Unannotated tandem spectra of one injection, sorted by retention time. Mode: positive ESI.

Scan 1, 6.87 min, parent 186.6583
62.928 42
67.054 31
69.069 28
71.085 39
77.038 22
81.069 29
83.085 21
89.059 100
91.054 20
95.085 29

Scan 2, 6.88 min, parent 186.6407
62.922 44
64.921 22
67.047 33
69.063 33
70.058 26
71.078 34
81.062 26
83.077 20
89.051 100
95.076 29

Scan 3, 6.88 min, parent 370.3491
62.929 53
67.054 33
69.069 38
71.085 46
77.038 26
81.070 40
83.085 28
89.059 100
91.054 23
95.085 36

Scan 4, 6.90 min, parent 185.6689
62.929 51
64.927 21
67.054 32
69.069 32
70.065 23
71.085 46
77.038 28
81.069 36
89.059 100
95.085 30

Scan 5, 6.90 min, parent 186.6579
62.929 50
67.054 36
69.070 35
71.085 40
77.038 27
81.070 30
83.085 22
89.059 100
95.085 30
133.087 21

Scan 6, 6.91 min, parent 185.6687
62.929 43
67.054 33
69.069 30
71.085 46
77.038 21
79.054 21
81.069 32
89.059 100
95.085 29
109.100 20

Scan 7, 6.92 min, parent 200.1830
62.929 48
67.054 26
69.070 29
71.085 44
77.038 22
81.069 30
85.100 22
89.059 100
95.085 30
133.086 22

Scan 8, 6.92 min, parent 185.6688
62.929 54
64.927 26
67.053 30
69.070 32
71.085 41
77.038 23
81.069 38
83.085 23
89.059 100
95.085 31

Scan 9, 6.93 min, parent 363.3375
60.044 26
62.929 47
64.927 26
67.054 35
69.070 28
71.085 42
77.038 27
81.070 35
89.059 100
95.085 29

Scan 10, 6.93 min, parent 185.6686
60.044 40
62.928 52
64.927 23
67.054 30
69.070 28
71.085 42
81.069 36
83.085 27
89.059 100
95.086 33

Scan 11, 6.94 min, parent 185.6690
60.044 48
62.929 54
67.054 30
69.069 35
71.085 40
77.039 25
81.069 35
89.059 100
95.085 32
109.101 29

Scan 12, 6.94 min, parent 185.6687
60.044 50
62.929 48
67.054 34
69.070 34
71.085 43
77.038 25
81.069 29
83.085 24
89.059 100
95.085 39

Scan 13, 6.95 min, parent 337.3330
60.044 48
62.929 54
67.054 37
69.070 42
71.085 46
81.069 34
83.085 27
89.059 100
95.085 37
109.100 26

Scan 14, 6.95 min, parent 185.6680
60.044 48
62.929 46
67.054 31
69.070 31
71.085 37
81.069 24
89.060 100
91.054 21
95.085 32
109.101 21

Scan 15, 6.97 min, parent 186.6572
60.044 43
62.929 60
64.926 26
67.054 38
69.069 41
71.048 29
71.085 46
81.070 41
89.059 100
95.085 30

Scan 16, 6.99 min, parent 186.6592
62.929 69
67.054 38
69.070 39
71.085 47
77.038 29
81.070 34
83.085 30
89.059 100
91.054 29
95.085 38

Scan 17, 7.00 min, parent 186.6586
62.929 59
67.054 37
69.070 31
71.049 32
71.085 39
77.038 26
81.069 33
89.059 100
95.085 35
109.100 25

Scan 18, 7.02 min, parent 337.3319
62.929 51
67.054 38
69.069 45
71.085 35
77.038 26
81.069 39
83.085 24
89.059 100
95.085 30
109.100 24

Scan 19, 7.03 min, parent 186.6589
62.928 59
67.054 45
69.069 39
71.049 28
71.085 42
77.038 25
81.070 41
89.059 100
95.085 43
109.101 30

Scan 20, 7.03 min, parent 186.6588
62.929 53
67.054 37
69.069 25
71.048 26
71.085 39
81.069 29
83.085 28
89.059 100
91.053 22
95.085 34

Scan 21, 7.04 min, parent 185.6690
62.928 56
67.054 38
69.069 37
71.085 42
77.038 32
81.069 36
89.059 100
93.070 25
95.085 36
109.100 27

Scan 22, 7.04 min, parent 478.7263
62.929 52
64.927 29
67.054 34
69.069 31
71.085 46
81.069 34
83.085 24
89.059 100
91.054 24
95.085 33

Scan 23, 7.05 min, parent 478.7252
62.928 49
67.054 33
69.069 34
71.085 35
77.038 22
81.069 32
83.085 23
89.059 100
91.054 24
95.085 31

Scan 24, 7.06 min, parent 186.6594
62.928 70
64.927 30
67.054 42
69.070 39
71.085 48
77.038 27
81.069 37
89.059 100
91.054 26
95.085 37

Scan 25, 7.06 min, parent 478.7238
62.929 59
67.054 44
69.069 44
70.065 32
71.085 46
77.038 30
81.069 40
83.085 30
89.059 100
95.085 35

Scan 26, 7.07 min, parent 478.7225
62.928 63
67.054 46
69.070 51
71.085 40
77.038 32
81.070 47
83.085 31
89.059 100
91.054 31
95.085 38

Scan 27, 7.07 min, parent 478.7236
62.928 60
67.054 38
69.070 29
70.064 34
71.049 29
71.085 46
81.069 37
83.085 30
89.060 100
95.085 45

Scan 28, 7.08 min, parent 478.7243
60.044 29
62.928 65
67.054 37
69.070 38
71.085 44
81.069 35
83.085 30
89.059 100
91.054 29
95.085 41

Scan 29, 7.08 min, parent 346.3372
62.929 60
64.927 28
67.054 28
69.070 42
71.085 30
81.069 38
83.085 28
89.059 100
91.054 36
95.085 32

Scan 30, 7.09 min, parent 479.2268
62.929 59
67.054 45
69.069 42
71.085 43
81.069 35
83.085 30
89.059 100
91.054 34
95.085 44
133.085 30

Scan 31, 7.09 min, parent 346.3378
62.929 61
67.054 40
69.070 37
71.085 39
77.038 31
81.070 32
87.044 29
89.059 100
91.054 41
95.085 37

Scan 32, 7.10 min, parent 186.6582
62.929 62
67.054 46
69.070 40
71.085 50
81.069 31
83.085 27
89.059 100
91.054 43
93.069 27
95.085 38

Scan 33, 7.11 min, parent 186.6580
62.929 61
67.054 50
69.069 46
71.048 34
71.085 43
77.038 29
81.069 45
89.059 100
91.053 42
95.085 40

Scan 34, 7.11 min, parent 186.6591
62.929 72
67.054 37
69.069 35
71.085 50
77.038 31
81.069 42
83.085 30
89.059 100
91.054 38
95.085 38

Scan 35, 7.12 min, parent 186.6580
62.929 58
64.926 26
67.054 31
69.069 41
71.085 37
81.070 31
83.085 28
89.059 100
91.054 30
95.085 40

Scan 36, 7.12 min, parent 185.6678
62.928 69
67.054 47
69.069 39
71.085 53
81.069 42
83.085 30
89.059 100
91.054 39
95.085 42
109.101 32

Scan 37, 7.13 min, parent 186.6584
62.928 50
67.054 31
69.070 36
71.085 42
77.038 24
81.069 37
83.085 23
89.059 100
91.054 32
95.085 39

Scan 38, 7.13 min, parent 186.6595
62.928 67
67.054 36
69.070 39
71.049 26
71.085 40
81.069 36
83.085 28
89.059 100
91.053 30
95.085 35

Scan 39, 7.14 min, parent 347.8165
62.929 69
64.927 30
67.054 37
69.070 50
71.085 45
81.070 36
83.085 30
89.059 100
91.054 37
95.085 39

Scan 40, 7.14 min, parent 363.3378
62.928 67
67.054 44
69.069 38
70.065 29
71.085 47
81.069 43
83.085 31
89.059 100
93.069 28
95.084 42

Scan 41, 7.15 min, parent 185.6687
62.929 44
67.053 35
69.070 37
71.085 38
81.069 35
83.085 27
89.059 100
91.053 25
95.085 39
109.101 26

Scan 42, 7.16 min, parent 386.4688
62.929 54
67.054 39
69.069 34
71.085 43
79.054 27
81.069 39
83.085 32
89.059 100
91.053 28
95.085 34

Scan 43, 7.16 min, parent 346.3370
62.929 65
64.927 33
67.054 50
69.069 43
71.085 55
81.069 38
83.085 33
89.059 100
95.085 38
109.100 34

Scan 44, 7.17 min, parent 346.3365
62.929 52
64.927 31
67.054 43
69.069 36
71.085 38
77.038 28
81.069 42
83.085 33
89.059 100
95.085 36

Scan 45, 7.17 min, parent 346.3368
62.929 56
67.054 46
69.069 43
71.085 51
77.038 25
81.069 39
89.059 100
91.054 24
95.085 40
109.100 28

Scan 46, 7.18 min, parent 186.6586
62.928 56
67.054 46
69.070 48
71.085 48
77.038 31
81.070 39
83.085 32
89.059 100
95.085 38
109.100 33

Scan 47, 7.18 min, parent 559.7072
62.929 55
67.054 47
69.069 46
71.085 42
79.054 27
81.069 45
83.085 29
89.059 100
91.054 27
95.085 46

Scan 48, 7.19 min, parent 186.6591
62.929 54
67.054 40
69.069 44
71.085 46
81.069 47
83.085 30
89.059 100
91.053 32
95.085 47
109.101 36

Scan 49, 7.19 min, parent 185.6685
62.928 55
67.054 59
69.070 44
71.085 52
77.038 35
81.069 44
83.085 35
89.059 100
95.085 56
109.100 34

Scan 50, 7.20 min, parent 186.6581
62.929 59
67.054 50
69.070 47
71.085 46
79.054 29
81.069 40
89.059 100
91.054 33
95.085 44
109.100 34

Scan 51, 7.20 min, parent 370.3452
62.929 62
67.054 47
69.070 47
71.085 52
77.038 27
81.069 39
83.085 40
89.059 100
95.085 37
109.100 35

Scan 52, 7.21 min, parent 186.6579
62.929 55
67.054 42
69.069 35
71.085 42
79.054 28
81.069 31
89.059 100
91.054 26
95.085 35
109.101 28

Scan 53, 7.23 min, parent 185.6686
62.929 82
64.927 31
67.054 56
69.069 55
71.085 44
81.069 46
83.085 32
89.059 100
95.085 52
133.085 31

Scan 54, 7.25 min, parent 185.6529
62.923 63
67.048 45
69.063 49
71.079 51
81.062 43
83.077 30
89.051 100
91.046 28
95.076 33
109.090 33

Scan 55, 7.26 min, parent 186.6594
62.928 56
67.054 47
69.070 38
71.049 25
71.085 50
81.069 35
83.085 24
89.059 100
95.085 36
109.100 25

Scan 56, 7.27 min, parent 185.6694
62.928 56
64.927 25
67.054 48
69.069 35
71.085 42
81.069 41
83.085 27
89.059 100
95.085 39
109.101 23

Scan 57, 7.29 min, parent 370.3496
62.928 55
67.054 42
69.070 40
71.085 44
77.038 26
81.069 32
83.085 28
89.059 100
91.054 28
95.085 39

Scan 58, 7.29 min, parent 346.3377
62.929 74
67.054 38
69.069 52
71.085 53
81.069 44
83.085 32
89.059 100
91.053 29
95.085 45
109.100 33

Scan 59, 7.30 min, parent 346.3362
62.929 46
64.927 25
67.054 34
69.070 27
71.085 40
77.038 30
81.069 33
89.059 100
95.085 30
109.100 24

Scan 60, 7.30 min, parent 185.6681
62.929 64
67.054 39
69.069 38
70.065 29
71.085 41
81.069 36
83.085 29
89.059 100
91.053 25
95.085 45

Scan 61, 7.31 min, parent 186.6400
62.922 53
67.047 45
69.063 37
71.078 41
81.061 33
83.077 28
89.050 100
91.045 29
95.076 40
109.089 23

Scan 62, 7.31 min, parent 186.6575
62.928 69
64.927 29
67.054 47
69.069 51
71.085 52
81.070 47
83.085 28
85.101 27
89.059 100
95.085 41

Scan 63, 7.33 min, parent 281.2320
62.929 63
64.927 30
67.054 33
69.069 43
71.085 42
81.069 39
83.085 32
89.059 100
95.085 43
109.100 35

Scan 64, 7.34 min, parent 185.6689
62.929 60
64.927 25
67.054 35
69.070 38
71.085 41
81.069 39
83.084 30
89.059 100
95.085 33
109.100 25

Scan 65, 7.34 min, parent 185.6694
62.929 65
64.927 35
67.054 55
69.070 47
71.085 51
81.069 45
83.084 38
89.059 100
91.054 36
95.085 52

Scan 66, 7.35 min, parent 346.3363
62.929 62
64.927 28
67.054 38
69.069 38
71.085 45
81.069 43
89.059 100
91.053 30
95.085 32
109.100 28

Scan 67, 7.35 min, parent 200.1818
62.929 59
64.927 28
67.054 38
69.070 38
71.085 50
77.038 32
81.069 40
83.085 32
89.059 100
95.085 40

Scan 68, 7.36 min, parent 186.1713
62.929 66
64.927 29
67.054 48
69.069 41
71.085 49
73.028 30
79.054 29
81.069 49
89.059 100
95.085 45

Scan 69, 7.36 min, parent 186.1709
62.928 63
67.053 39
69.069 45
70.065 25
71.085 47
81.069 42
89.059 100
91.054 27
95.085 42
109.100 27

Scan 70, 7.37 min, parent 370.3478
60.081 28
62.929 66
67.054 43
69.070 44
71.085 49
81.069 53
83.085 28
89.059 100
95.085 46
102.091 29

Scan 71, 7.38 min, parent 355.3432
62.929 76
67.054 47
69.069 47
70.065 29
71.085 60
77.038 31
81.069 51
83.085 30
89.059 100
95.085 41

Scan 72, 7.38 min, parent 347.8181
60.080 27
62.929 65
64.926 28
67.054 47
69.070 33
71.085 51
81.069 48
83.085 30
89.059 100
95.084 39

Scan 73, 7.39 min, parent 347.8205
60.080 35
62.929 81
67.054 42
69.069 45
71.085 54
79.054 31
81.070 43
83.085 32
89.059 100
95.085 45

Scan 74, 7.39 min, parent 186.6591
60.080 34
62.929 61
67.054 38
69.070 40
71.085 51
81.069 38
83.084 29
89.059 100
95.085 37
109.101 30

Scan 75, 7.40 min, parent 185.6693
62.928 65
64.926 30
67.054 49
69.069 41
71.085 42
77.038 29
81.069 40
83.085 31
89.059 100
95.085 39

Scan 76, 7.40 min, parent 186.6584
60.080 37
62.929 71
67.053 33
69.070 39
71.085 56
73.028 28
81.069 35
83.085 29
89.059 100
95.085 41

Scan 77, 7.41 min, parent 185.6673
60.080 50
62.929 70
67.054 42
69.069 46
71.085 52
77.038 29
81.069 38
83.085 30
89.059 100
95.085 45

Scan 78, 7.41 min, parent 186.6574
60.080 38
62.929 69
67.054 48
69.069 43
71.085 44
81.069 48
89.059 100
91.053 32
95.085 40
109.100 30

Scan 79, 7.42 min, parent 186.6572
60.080 31
62.928 60
67.054 41
69.069 40
71.085 45
73.028 26
79.054 26
81.069 40
89.059 100
95.085 41

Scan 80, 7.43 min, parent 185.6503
60.074 36
62.922 71
67.047 46
69.063 47
71.078 48
81.061 40
83.077 34
89.050 100
91.045 31
95.075 40

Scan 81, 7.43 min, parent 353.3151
60.075 32
62.923 63
64.921 37
67.048 40
69.063 47
71.079 48
81.062 45
83.078 31
89.051 100
95.076 42

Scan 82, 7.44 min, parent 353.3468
62.929 60
64.927 27
67.054 33
69.069 37
71.085 34
81.069 34
83.085 25
89.059 100
95.085 32
109.100 26

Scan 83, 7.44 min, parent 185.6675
62.929 72
64.927 34
67.054 38
69.069 46
70.065 32
71.085 46
81.069 40
89.059 100
91.054 30
95.085 40

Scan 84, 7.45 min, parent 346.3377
62.928 78
64.927 38
67.054 38
69.069 47
71.085 58
81.069 47
83.085 29
89.059 100
95.085 53
133.086 28

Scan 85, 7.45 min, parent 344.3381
62.928 69
64.927 33
67.054 47
69.069 33
71.085 42
81.069 41
89.059 100
95.085 49
109.101 28
133.086 27

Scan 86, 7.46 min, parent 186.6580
62.929 75
67.054 47
69.069 51
71.085 50
77.038 34
79.054 33
81.069 49
89.059 100
95.085 50
109.101 31

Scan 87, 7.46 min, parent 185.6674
62.929 74
64.927 33
67.054 44
69.069 46
71.085 46
81.069 40
83.085 34
89.059 100
91.054 34
95.085 43

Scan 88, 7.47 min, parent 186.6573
62.929 69
67.054 42
69.069 38
71.085 47
81.069 36
83.085 30
89.059 100
91.054 27
95.085 40
133.086 28

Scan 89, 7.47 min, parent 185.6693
62.928 67
64.927 30
67.054 47
69.069 41
70.065 29
71.085 50
77.038 31
81.069 53
89.059 100
95.085 39

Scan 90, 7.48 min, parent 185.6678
62.929 58
64.927 33
67.054 39
69.069 46
71.085 46
81.069 41
83.085 31
89.059 100
95.085 34
109.100 30

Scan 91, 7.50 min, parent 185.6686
62.929 79
64.927 34
67.054 52
69.070 49
71.085 53
81.069 34
83.085 33
89.059 100
95.085 42
109.101 29

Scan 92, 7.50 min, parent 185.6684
62.928 71
64.927 30
67.053 34
69.070 40
71.085 41
81.069 37
83.085 27
89.059 100
95.085 30
109.100 27

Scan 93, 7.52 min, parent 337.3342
62.928 63
64.927 28
67.054 36
69.069 32
71.085 42
81.069 38
85.101 26
89.059 100
95.085 34
109.100 25

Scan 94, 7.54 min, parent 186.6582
62.929 64
64.927 27
67.054 41
69.069 35
70.065 27
71.085 43
81.070 43
83.085 25
89.059 100
95.084 41

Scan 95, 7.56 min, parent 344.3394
62.929 77
64.927 33
67.054 42
69.070 42
70.065 32
71.085 44
81.070 38
89.059 100
91.053 31
95.085 40

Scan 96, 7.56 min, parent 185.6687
62.929 59
64.926 32
67.054 37
69.069 37
71.085 41
81.070 32
89.059 100
91.054 28
95.085 38
109.101 25

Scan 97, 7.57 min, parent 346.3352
62.929 69
64.927 27
67.054 37
69.069 44
71.086 48
77.038 29
81.069 44
83.085 31
89.059 100
95.085 37

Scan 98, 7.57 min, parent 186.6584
62.929 66
64.927 28
67.054 45
69.069 45
71.085 49
81.069 35
87.043 26
89.059 100
91.054 26
95.085 38

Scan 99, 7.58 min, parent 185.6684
62.929 68
67.054 38
69.070 46
71.085 47
73.028 27
77.038 28
81.069 31
89.059 100
95.085 35
109.100 26

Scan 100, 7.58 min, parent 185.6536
62.923 71
67.048 35
69.063 38
71.079 53
73.021 33
79.047 26
81.062 35
83.077 31
89.051 100
95.076 45

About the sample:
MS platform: 6540 Q-TOF LC/MS
Study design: Each run is a single purified toxin, so there are no biological comparison groups.
Preparation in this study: Purified toxin standards analysed by reverse-phase LC-MS/MS on an Agilent 6540 Q-TOF.
Run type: standard
Material: azaspiracid AZA-6
Dataset: MetaboLights MTBLS599 - GNPS Marine toxins spectral database for dereplication purpose
Keywords: GNPS Metabolomics MetaboLights
